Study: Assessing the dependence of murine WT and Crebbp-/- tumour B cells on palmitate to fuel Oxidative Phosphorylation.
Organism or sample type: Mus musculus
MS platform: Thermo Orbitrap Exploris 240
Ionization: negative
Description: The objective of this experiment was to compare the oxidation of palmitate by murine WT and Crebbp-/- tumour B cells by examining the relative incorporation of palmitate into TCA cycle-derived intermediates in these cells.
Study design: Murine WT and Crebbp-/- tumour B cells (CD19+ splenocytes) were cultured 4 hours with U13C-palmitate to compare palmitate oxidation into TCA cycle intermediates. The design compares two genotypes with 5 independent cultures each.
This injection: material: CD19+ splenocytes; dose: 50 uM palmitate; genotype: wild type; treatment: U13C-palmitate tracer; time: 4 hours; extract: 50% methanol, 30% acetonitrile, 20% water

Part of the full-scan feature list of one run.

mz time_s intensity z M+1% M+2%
305.079 500 5.1e4 - - -
280.036 500 4.1e4 - - -
182.059 501 5.0e5 1 7 -
78.959 501 1.9e5 - - -
339.085 501 5.6e4 - - -
220.179 501 4.6e4 - - -
122.985 501 4.0e4 - - -
337.078 501 1.4e5 1 33 -
340.088 501 4.6e4 - - -
393.073 501 4.0e4 - - -
134.033 501 3.9e4 - - -
130.051 502 8.0e4 - - -
115.004 503 4.2e5 1 14 -
315.096 503 2.0e5 - - -
317.103 503 9.7e4 - - -
316.100 503 8.5e4 - - -
448.134 503 6.4e4 - - -
318.106 503 6.2e4 - - -
526.184 503 5.9e4 - - -
489.143 503 3.7e4 - - -
471.119 503 3.3e4 - - -
114.020 504 2.0e5 1 12 13
450.141 504 5.1e4 - - -
160.062 504 4.0e4 - - -
472.122 504 3.9e4 - - -
683.211 504 3.9e4 - - -
470.116 504 3.8e4 - - -
682.207 504 3.7e4 - - -
188.991 504 3.7e4 - - -
118.014 504 3.5e4 - - -
449.137 504 3.4e4 - - -
292.067 505 3.0e5 - - -
89.044 505 2.0e5 - - -
293.070 505 1.5e5 1 33 -
438.059 505 5.9e4 - - -
305.030 505 5.5e4 - - -
440.066 505 4.9e4 - - -
306.034 505 4.6e4 - - -
305.022 505 4.6e4 - - -
451.144 505 3.6e4 - - -
